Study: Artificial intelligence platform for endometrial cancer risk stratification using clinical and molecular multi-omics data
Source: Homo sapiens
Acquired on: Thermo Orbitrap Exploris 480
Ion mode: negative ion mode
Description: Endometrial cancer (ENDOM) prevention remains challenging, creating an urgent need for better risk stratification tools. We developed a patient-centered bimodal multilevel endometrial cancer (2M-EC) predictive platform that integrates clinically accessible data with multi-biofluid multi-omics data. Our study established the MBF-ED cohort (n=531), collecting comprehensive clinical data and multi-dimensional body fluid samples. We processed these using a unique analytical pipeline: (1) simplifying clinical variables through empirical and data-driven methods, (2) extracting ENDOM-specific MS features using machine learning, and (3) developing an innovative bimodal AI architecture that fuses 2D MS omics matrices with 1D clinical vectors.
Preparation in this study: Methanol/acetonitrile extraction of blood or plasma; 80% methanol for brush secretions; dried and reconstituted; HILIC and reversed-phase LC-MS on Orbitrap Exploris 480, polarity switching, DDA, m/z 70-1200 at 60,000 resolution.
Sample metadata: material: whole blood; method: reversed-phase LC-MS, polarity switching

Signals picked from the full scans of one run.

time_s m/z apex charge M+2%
299 92.928 5.0e6 - -
299 94.925 3.4e6 - -
299 141.092 1.5e6 1 -
299 270.798 7.2e5 - -
299 159.103 5.8e5 - -
299 155.071 1.2e6 1 -
299 268.801 1.1e6 - -
299 315.099 8.7e5 1 -
299 266.804 6.2e5 - -
299 136.040 5.7e5 - -
300 146.966 3.4e6 - -
300 526.265 2.9e6 2 -
300 317.114 2.5e6 1 -
300 273.124 1.5e6 1 -
300 321.086 9.2e5 1 -
300 229.135 8.4e5 - -
300 185.082 6.7e5 - -
301 230.997 5.9e6 1 4
301 124.007 1.4e6 - -
301 157.087 6.8e5 - -
301 313.065 6.1e6 - -
301 92.928 4.6e6 - -
301 340.000 3.6e6 - -
301 335.047 3.5e6 - -
301 116.972 2.5e6 - -
301 96.960 2.3e6 - -
301 357.029 2.1e6 1 -
301 215.033 2.1e6 - -
301 307.112 1.6e6 1 -
301 132.030 1.4e6 - -
301 118.970 1.1e6 - -
301 201.038 1.0e6 - -
301 146.983 9.8e5 - -
301 401.953 8.0e5 1 -
301 414.988 7.3e5 - -
302 599.251 2.9e6 1 7
302 305.023 1.5e6 - -
302 621.233 6.3e5 1 -
302 217.108 6.2e5 - -
303 100.934 3.1e6 - -
303 153.019 5.9e6 1 -
303 285.989 5.4e6 1 -
303 96.960 2.3e6 - -
303 142.020 1.0e6 - -
303 347.003 9.9e5 - -
303 107.050 8.9e5 - -
303 314.069 5.8e5 - -
303 217.029 5.8e5 - -
304 96.970 2.1e6 - -
304 73.029 8.5e5 - -
304 242.000 8.1e5 - -
304 803.394 6.5e5 - -
305 101.061 1.4e6 - -
305 435.058 1.3e6 - -
305 451.256 9.0e5 1 -
305 340.065 8.6e5 - -
305 622.071 8.3e5 - -
305 291.137 7.9e5 2 -
305 417.031 7.3e5 - -
305 533.164 3.2e6 1 -
305 233.079 2.8e6 1 -
305 335.028 2.7e6 1 39
305 313.046 2.5e6 - -
305 555.146 2.4e6 1 -
305 577.128 2.3e6 1 -
305 353.055 2.3e6 1 -
305 441.076 1.8e6 - -
305 293.043 1.5e6 - -
305 195.066 1.5e6 - -
305 381.076 1.4e6 1 -
305 187.016 1.3e6 - -
305 315.042 1.1e6 - -
305 375.046 1.0e6 - -
305 167.108 9.4e5 - -
305 465.084 9.3e5 - -
305 337.078 8.9e5 - -
305 361.151 8.4e5 - -
305 329.114 6.8e5 - -
305 487.065 6.3e5 - -
305 362.047 6.1e5 - -
305 523.079 6.0e5 - -
306 101.061 3.4e6 - -
307 485.166 6.0e6 1 5
307 115.921 2.3e6 - -
307 507.148 1.0e6 1 -
307 417.119 8.0e5 1 -
307 539.172 6.6e5 - -
307 363.075 6.1e5 - -
307 197.082 6.6e6 1 -
307 219.064 1.3e6 - -
307 153.092 6.0e5 - -
308 204.067 1.5e6 - -
308 693.328 1.2e6 1 -
308 425.145 1.0e6 1 -
309 317.114 3.5e6 1 -
309 121.029 3.3e6 - -
309 83.025 1.3e6 - -
309 543.281 9.1e5 1 -
310 255.114 5.3e6 1 -
310 583.256 3.2e6 1 -
310 273.124 2.9e6 1 -
310 321.086 1.4e6 1 -
310 339.096 8.6e5 - -
310 605.238 7.6e5 1 -
311 271.985 4.3e6 - -
311 103.040 1.2e6 - -
311 200.129 6.8e5 - -
311 107.050 5.6e6 1 -
311 79.957 2.2e6 - -
311 259.028 1.3e6 - -
311 188.006 1.3e6 - -
311 397.003 1.2e6 1 -
311 269.010 1.0e6 - -
312 359.125 1.2e6 - -
312 244.966 8.1e5 - -
312 943.997 7.7e5 2 -
313 123.045 6.4e6 1 -
313 224.994 2.5e6 1 35
313 541.065 1.9e6 1 -
313 325.024 1.6e6 - -
313 124.007 1.4e6 - -
313 417.068 1.4e6 1 -
313 235.022 8.1e5 - -
313 373.054 7.9e5 - -
313 349.000 7.1e5 - -
313 559.039 7.0e5 - -
313 710.350 6.3e5 2 -
313 116.929 4.8e6 - -
313 279.049 2.3e6 - -
313 96.970 1.8e6 - -
313 313.065 1.2e6 - -
313 343.985 9.3e5 - -
313 331.041 6.9e5 - -
314 144.045 3.2e6 - -
314 583.094 9.4e5 - -
314 143.071 6.3e5 - -
315 217.048 1.2e6 - -
315 311.054 1.1e6 - -
315 435.037 7.2e5 1 -
315 473.070 1.6e6 1 -
315 181.051 6.6e5 - -
316 94.925 2.2e6 - -
316 116.972 1.6e6 - -
316 337.054 1.2e6 - -
316 335.047 1.0e6 - -
316 387.070 6.7e5 - -
317 165.041 2.2e6 1 -
317 112.986 2.0e6 - -
317 182.989 1.2e6 - -
317 282.023 1.1e6 - -
317 197.046 1.0e6 - -
317 381.076 8.0e5 - -
318 696.771 1.0e6 2 -
319 543.281 5.2e6 1 6
319 273.125 2.4e6 1 -
319 178.988 1.6e6 - -
319 271.082 9.9e5 - -
319 321.086 9.5e5 1 -
319 339.096 5.8e5 - -
319 299.061 3.7e6 1 -
319 716.852 9.3e5 2 -
319 473.145 8.1e5 1 -
319 168.043 7.3e5 - -
319 233.043 6.6e5 - -
320 130.066 6.9e6 1 -
320 122.033 4.5e6 1 -
320 183.066 1.8e6 - -
320 318.075 1.7e6 1 -
320 232.015 1.4e6 1 41
320 196.038 1.3e6 - -
320 278.041 1.1e6 - -
320 371.101 7.8e5 - -
320 338.062 6.1e5 - -
321 332.045 6.3e5 - -
321 124.007 1.4e6 - -
321 508.278 7.4e5 - -
322 519.114 2.3e6 1 8
322 365.125 1.2e6 1 -
322 459.151 1.1e6 1 -
322 167.108 9.4e5 1 -
322 335.023 8.1e5 - -
323 539.250 3.7e6 1 -
323 623.268 2.1e6 1 -
323 563.247 1.7e6 - -
323 207.012 1.3e6 1 -
323 116.929 4.5e6 - -
323 100.934 4.5e6 - -
323 157.087 2.3e6 1 -
323 333.007 1.8e6 1 -
323 599.224 8.6e5 1 32
323 183.103 6.4e5 - -
324 263.041 6.9e5 - -
324 480.720 6.7e5 2 -
324 361.202 6.3e5 - -
325 321.136 3.3e6 1 -
325 206.007 2.7e6 - -
325 243.124 1.5e6 1 -
325 315.175 1.3e6 1 -
325 265.048 2.1e6 1 -
325 279.019 1.8e6 - -
